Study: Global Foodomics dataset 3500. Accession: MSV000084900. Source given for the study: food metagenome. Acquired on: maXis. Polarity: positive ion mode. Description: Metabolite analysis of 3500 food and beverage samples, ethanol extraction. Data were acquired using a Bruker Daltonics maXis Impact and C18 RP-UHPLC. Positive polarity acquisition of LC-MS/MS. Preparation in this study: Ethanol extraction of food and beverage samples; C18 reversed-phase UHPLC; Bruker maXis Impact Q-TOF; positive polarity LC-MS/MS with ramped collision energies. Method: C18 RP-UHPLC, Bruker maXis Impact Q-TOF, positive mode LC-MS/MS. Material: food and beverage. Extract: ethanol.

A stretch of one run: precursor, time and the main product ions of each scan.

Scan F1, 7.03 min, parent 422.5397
112.992 (18), 131.001 (100), 149.014 (86), 153.005 (19), 162.986 (20), 167.023 (44), 365.143 (21)

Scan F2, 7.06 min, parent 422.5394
131.000 (100), 149.013 (77), 167.022 (52), 267.944 (18), 294.967 (20)

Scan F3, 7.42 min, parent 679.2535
337.104 (37), 338.110 (13), 365.136 (100), 366.140 (15)

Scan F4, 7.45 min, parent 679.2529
337.105 (50), 338.107 (10), 365.135 (100), 366.140 (32)

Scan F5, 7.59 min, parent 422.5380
131.001 (46), 149.011 (100), 167.023 (47), 276.993 (19)

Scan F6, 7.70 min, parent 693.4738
68.338 (4), 693.474 (100)

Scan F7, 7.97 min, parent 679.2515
337.105 (45), 338.107 (8), 365.137 (100), 366.140 (22)

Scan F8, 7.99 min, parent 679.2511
337.107 (56), 338.109 (14), 365.137 (100), 366.140 (23)

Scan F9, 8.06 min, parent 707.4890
291.228 (5), 337.108 (6), 365.136 (35), 366.139 (9), 707.492 (100)

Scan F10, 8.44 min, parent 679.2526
337.106 (53), 338.108 (11), 365.136 (100), 366.139 (27), 367.141 (4), 677.480 (25)

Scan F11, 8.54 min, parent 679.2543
337.106 (53), 338.109 (11), 365.136 (100), 366.136 (18), 367.143 (4)

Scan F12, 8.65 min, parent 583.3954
337.102 (9), 558.017 (4), 583.391 (100)

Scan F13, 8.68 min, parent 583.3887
558.013 (5), 583.392 (100)

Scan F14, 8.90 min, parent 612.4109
157.094 (4), 609.315 (5), 612.413 (100)

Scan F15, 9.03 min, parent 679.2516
337.105 (44), 338.108 (11), 365.135 (100), 366.139 (19)

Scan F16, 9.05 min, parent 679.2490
337.105 (56), 338.108 (11), 365.136 (100), 366.139 (27)

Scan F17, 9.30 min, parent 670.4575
337.108 (7), 338.104 (4), 447.297 (4), 668.408 (4), 670.453 (100)

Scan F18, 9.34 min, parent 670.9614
337.107 (16), 669.442 (8), 670.957 (100)

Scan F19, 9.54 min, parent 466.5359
466.534 (100), 466.609 (3)

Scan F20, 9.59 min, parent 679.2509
337.105 (40), 338.105 (11), 365.136 (100), 366.139 (19), 367.141 (5)

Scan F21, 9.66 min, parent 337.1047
337.067 (11), 337.105 (100)

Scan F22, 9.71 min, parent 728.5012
337.109 (7), 338.115 (5), 679.460 (6), 728.496 (100)

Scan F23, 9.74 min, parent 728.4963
337.104 (100), 338.107 (26), 728.499 (55)

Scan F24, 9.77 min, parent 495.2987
363.198 (1), 495.300 (100)

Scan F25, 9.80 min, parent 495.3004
337.091 (2), 495.300 (100)

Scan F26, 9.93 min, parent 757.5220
184.072 (5), 284.820 (5), 337.108 (13), 617.547 (4), 757.520 (100)

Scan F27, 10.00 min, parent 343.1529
88.076 (22), 89.076 (6), 105.034 (24), 106.037 (5), 163.077 (22), 164.078 (5), 340.358 (84), 341.360 (100)

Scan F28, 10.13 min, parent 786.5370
184.075 (3), 337.105 (12), 365.136 (9), 786.539 (100)

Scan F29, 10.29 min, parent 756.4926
337.105 (30), 338.106 (11), 365.133 (8), 734.000 (6), 756.492 (100)

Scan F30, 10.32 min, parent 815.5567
337.104 (45), 338.109 (9), 365.132 (7), 447.293 (4), 621.415 (5), 795.553 (5), 815.561 (100)

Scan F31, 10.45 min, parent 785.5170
87.045 (4), 184.074 (5), 337.103 (11), 338.109 (4), 597.806 (4), 762.502 (7), 763.010 (4), 785.514 (100)

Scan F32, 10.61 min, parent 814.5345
87.044 (5), 184.890 (4), 337.104 (17), 365.138 (5), 417.245 (4), 475.278 (5), 649.430 (5), 707.467 (3), 765.503 (6), 791.530 (4), 814.534 (100)

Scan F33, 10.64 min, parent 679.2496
337.105 (38), 338.106 (9), 365.135 (100), 366.138 (19)

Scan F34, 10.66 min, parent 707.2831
190.902 (5), 203.050 (5), 337.102 (14), 365.138 (100), 366.138 (37)

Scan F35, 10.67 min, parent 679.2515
337.105 (48), 338.107 (14), 365.136 (100), 366.139 (21), 367.142 (6)

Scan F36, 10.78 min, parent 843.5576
190.902 (7), 337.103 (44), 338.110 (8), 368.736 (4), 475.295 (6), 533.327 (7), 591.360 (4), 650.417 (4), 823.531 (4), 843.555 (100)

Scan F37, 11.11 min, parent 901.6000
87.047 (4), 258.162 (3), 337.103 (11), 338.106 (3), 417.248 (3), 475.285 (3), 534.327 (2), 591.382 (3), 649.404 (4), 707.456 (4), 765.498 (4), 823.535 (2), 899.623 (3), 901.597 (100)

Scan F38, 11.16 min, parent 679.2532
337.105 (54), 338.108 (11), 365.136 (100), 366.138 (23)

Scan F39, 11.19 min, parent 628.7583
337.107 (6), 467.314 (5), 563.382 (5), 628.759 (100)

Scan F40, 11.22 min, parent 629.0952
190.902 (6), 337.108 (8), 351.737 (4), 389.255 (6), 629.093 (100)

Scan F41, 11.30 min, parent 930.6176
87.046 (3), 157.131 (2), 200.126 (2), 235.162 (2), 337.105 (5), 475.284 (2), 591.370 (2), 649.416 (4), 707.454 (3), 708.465 (4), 765.493 (3), 824.544 (2), 881.580 (2), 928.153 (3), 930.617 (100)

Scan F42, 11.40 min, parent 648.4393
337.105 (100), 338.108 (13), 648.440 (16)

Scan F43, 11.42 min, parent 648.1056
337.104 (100), 338.110 (16), 648.102 (24)

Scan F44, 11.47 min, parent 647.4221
337.104 (100), 338.109 (8), 647.423 (18)

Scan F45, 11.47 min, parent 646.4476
337.105 (100), 338.109 (6)

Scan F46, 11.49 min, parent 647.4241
337.105 (100), 338.109 (9), 647.423 (19)

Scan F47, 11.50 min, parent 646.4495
337.105 (100), 338.108 (5)

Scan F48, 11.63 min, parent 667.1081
135.001 (8), 337.106 (17), 417.254 (7), 651.767 (9), 667.106 (100)

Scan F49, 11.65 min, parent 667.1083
337.108 (13), 417.235 (8), 534.339 (6), 651.435 (11), 651.771 (6), 652.109 (12), 667.100 (100)

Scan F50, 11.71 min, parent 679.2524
337.104 (54), 338.110 (11), 365.137 (100), 366.140 (21), 367.145 (6)

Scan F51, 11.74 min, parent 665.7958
135.006 (67), 337.103 (93), 365.138 (76), 380.245 (59), 438.285 (100), 649.409 (54), 651.434 (66), 651.765 (98), 652.106 (67), 663.481 (55)

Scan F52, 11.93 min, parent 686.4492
135.001 (3), 337.104 (6), 365.142 (3), 394.232 (4), 423.263 (3), 591.375 (3), 649.418 (4), 670.793 (5), 671.117 (4), 671.459 (4), 686.450 (100)

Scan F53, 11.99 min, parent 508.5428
135.002 (5), 256.265 (5), 284.297 (5), 337.102 (3), 508.545 (100)

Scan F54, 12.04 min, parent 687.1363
135.003 (5), 162.052 (3), 337.097 (4), 400.267 (3), 409.265 (3), 563.389 (5), 670.795 (5), 684.438 (3), 685.437 (16), 687.135 (100)

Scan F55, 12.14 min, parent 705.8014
337.105 (5), 365.137 (100), 366.143 (14), 690.132 (6), 690.456 (5), 705.801 (63)

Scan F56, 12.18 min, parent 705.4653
337.106 (11), 365.137 (100), 366.139 (19), 423.261 (5), 481.304 (4), 533.326 (5), 690.470 (5), 690.788 (5), 705.466 (72)

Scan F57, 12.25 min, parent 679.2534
337.105 (55), 338.109 (10), 365.137 (100), 366.141 (24), 367.144 (4)

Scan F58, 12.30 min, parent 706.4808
337.105 (8), 365.136 (100), 366.138 (30), 706.482 (41)

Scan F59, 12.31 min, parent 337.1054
135.005 (10), 335.182 (2), 337.105 (100)

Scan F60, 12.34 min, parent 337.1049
135.003 (15), 335.183 (3), 337.104 (100)

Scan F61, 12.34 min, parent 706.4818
337.104 (8), 365.136 (100), 366.143 (19), 706.481 (52)

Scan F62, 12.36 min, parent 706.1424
135.003 (4), 337.109 (6), 365.137 (100), 366.141 (20), 706.145 (60)

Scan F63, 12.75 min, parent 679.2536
337.105 (47), 338.109 (10), 365.136 (100), 366.140 (23), 367.144 (4)
